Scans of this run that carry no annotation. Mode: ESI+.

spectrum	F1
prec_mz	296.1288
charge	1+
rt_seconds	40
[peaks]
Mz 54.9829 Int 0.19
Mz 55.0169 Int 0.46
Mz 55.0260 Int 0.31
Mz 57.0312 Int 0.34
Mz 69.0464 Int 0.24
Mz 77.0364 Int 1.00
Mz 84.9618 Int 0.19
Mz 93.0265 Int 0.55
Mz 94.0380 Int 0.67
Mz 95.0551 Int 0.25
Mz 107.0450 Int 0.25
Mz 120.0420 Int 0.51
Mz 122.0605 Int 0.32
Mz 148.0548 Int 0.27

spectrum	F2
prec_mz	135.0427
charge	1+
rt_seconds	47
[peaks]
Mz 51.0219 Int 0.21
Mz 51.9368 Int 0.08
Mz 52.0258 Int 0.05
Mz 53.9400 Int 0.06
Mz 55.9340 Int 1.00
Mz 61.0047 Int 0.05
Mz 63.0233 Int 0.20
Mz 64.0273 Int 0.06
Mz 65.0116 Int 0.09
Mz 80.9442 Int 0.06
Mz 81.9367 Int 0.09

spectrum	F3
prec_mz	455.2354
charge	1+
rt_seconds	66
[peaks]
Mz 56.0426 Int 0.63
Mz 68.0436 Int 0.15
Mz 71.0395 Int 0.24
Mz 72.0360 Int 1.00
Mz 93.0630 Int 0.13
Mz 98.0347 Int 0.19
Mz 99.0374 Int 0.14
Mz 100.0642 Int 0.31
Mz 105.0585 Int 0.25
Mz 107.0389 Int 0.17
Mz 109.0505 Int 0.13
Mz 117.0894 Int 0.15
Mz 127.0720 Int 0.55
Mz 155.1000 Int 0.51

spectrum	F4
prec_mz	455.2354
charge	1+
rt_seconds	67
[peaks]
Mz 56.0443 Int 0.12
Mz 69.0263 Int 0.15
Mz 72.0358 Int 1.00
Mz 91.0444 Int 0.16
Mz 98.0346 Int 0.13
Mz 100.0635 Int 0.25
Mz 101.0674 Int 0.08
Mz 109.0534 Int 0.09
Mz 125.0554 Int 0.15
Mz 126.0619 Int 0.18
Mz 155.1010 Int 0.37
Mz 174.0517 Int 0.08
Mz 177.0678 Int 0.08
Mz 191.9942 Int 0.09

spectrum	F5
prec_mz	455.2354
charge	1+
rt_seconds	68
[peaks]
Mz 56.0425 Int 0.60
Mz 69.0235 Int 0.30
Mz 72.0370 Int 1.00
Mz 91.0430 Int 0.22
Mz 98.0373 Int 0.26
Mz 105.0576 Int 0.24
Mz 107.0734 Int 0.25
Mz 113.0535 Int 0.30
Mz 119.0665 Int 0.28
Mz 127.0687 Int 0.30
Mz 143.0608 Int 0.24
Mz 156.0999 Int 0.21
Mz 247.0363 Int 0.21
Mz 429.7129 Int 0.39

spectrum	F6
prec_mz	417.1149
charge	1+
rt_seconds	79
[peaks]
Mz 77.0366 Int 0.37
Mz 78.0378 Int 0.45
Mz 102.0357 Int 0.31
Mz 108.0783 Int 1.00
Mz 110.0931 Int 0.26
Mz 121.0596 Int 0.50
Mz 123.0842 Int 0.52
Mz 139.0900 Int 0.25
Mz 147.0574 Int 0.48
Mz 148.0450 Int 0.51
Mz 161.0217 Int 0.53
Mz 170.0157 Int 0.41
Mz 204.0787 Int 0.30
Mz 269.0753 Int 0.39

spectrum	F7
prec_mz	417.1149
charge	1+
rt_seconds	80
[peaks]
Mz 70.0629 Int 0.51
Mz 95.0616 Int 0.28
Mz 97.0618 Int 0.58
Mz 105.0718 Int 0.31
Mz 125.0710 Int 0.31
Mz 147.0521 Int 1.00
Mz 153.0650 Int 0.21
Mz 160.1610 Int 0.29
Mz 161.0773 Int 0.28
Mz 172.9554 Int 0.17
Mz 211.1193 Int 0.41
Mz 304.0980 Int 0.05

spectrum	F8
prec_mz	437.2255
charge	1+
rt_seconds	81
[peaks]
Mz 55.0094 Int 0.04
Mz 56.0427 Int 0.14
Mz 72.0361 Int 1.00
Mz 74.0918 Int 0.06
Mz 88.0120 Int 0.12
Mz 91.0439 Int 0.07
Mz 100.0657 Int 0.12
Mz 107.0737 Int 0.06
Mz 111.0426 Int 0.15
Mz 127.0701 Int 0.05
Mz 146.0531 Int 0.05
Mz 151.0372 Int 0.04
Mz 155.1016 Int 0.06
Mz 157.0816 Int 0.05

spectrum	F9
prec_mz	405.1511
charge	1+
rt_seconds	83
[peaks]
Mz 67.0444 Int 0.64
Mz 69.0246 Int 0.75
Mz 79.0454 Int 1.00
Mz 81.0616 Int 0.41
Mz 91.0433 Int 0.46
Mz 93.0072 Int 0.34
Mz 95.0390 Int 0.37
Mz 95.0758 Int 0.37
Mz 107.0361 Int 0.34
Mz 107.0724 Int 0.75
Mz 119.0710 Int 0.34
Mz 122.0536 Int 0.41
Mz 123.0296 Int 0.34
Mz 145.0471 Int 0.52

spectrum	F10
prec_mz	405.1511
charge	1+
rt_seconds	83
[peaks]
Mz 71.0060 Int 0.27
Mz 77.0300 Int 0.56
Mz 79.0442 Int 0.36
Mz 81.0608 Int 0.25
Mz 83.0389 Int 0.24
Mz 91.0428 Int 1.00
Mz 95.0480 Int 0.23
Mz 105.0572 Int 0.23
Mz 107.0702 Int 0.26
Mz 115.0469 Int 0.34
Mz 119.0730 Int 0.57
Mz 129.0566 Int 0.26
Mz 131.0701 Int 0.39
Mz 141.0568 Int 0.41

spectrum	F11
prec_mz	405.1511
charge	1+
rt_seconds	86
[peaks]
Mz 55.0485 Int 1.00
Mz 67.0502 Int 0.31
Mz 79.0451 Int 0.31
Mz 91.0438 Int 0.67
Mz 93.0639 Int 0.26
Mz 105.0579 Int 0.45
Mz 117.0561 Int 0.38
Mz 119.0329 Int 0.42
Mz 119.0730 Int 0.44
Mz 125.0833 Int 0.42
Mz 130.0666 Int 0.27
Mz 133.0515 Int 0.34
Mz 135.0683 Int 0.35
Mz 145.0875 Int 0.29

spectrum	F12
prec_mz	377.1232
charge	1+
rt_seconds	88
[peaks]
Mz 77.0377 Int 0.38
Mz 82.0284 Int 0.15
Mz 90.0360 Int 0.12
Mz 92.0499 Int 0.28
Mz 102.0349 Int 0.21
Mz 104.0471 Int 0.32
Mz 120.0444 Int 0.20
Mz 129.0461 Int 0.16
Mz 130.0301 Int 0.37
Mz 130.0647 Int 0.20
Mz 131.0657 Int 0.12
Mz 140.0484 Int 0.19
Mz 147.0545 Int 1.00
Mz 185.0699 Int 0.16

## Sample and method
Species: Antarctic bacteria
Acquired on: Agilent QTOF
Study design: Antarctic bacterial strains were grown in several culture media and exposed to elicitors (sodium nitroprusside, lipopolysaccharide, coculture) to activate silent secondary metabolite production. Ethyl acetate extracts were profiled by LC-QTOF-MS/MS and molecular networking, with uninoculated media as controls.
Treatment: lipopolysaccharide (LPS)
Medium: ES
Title: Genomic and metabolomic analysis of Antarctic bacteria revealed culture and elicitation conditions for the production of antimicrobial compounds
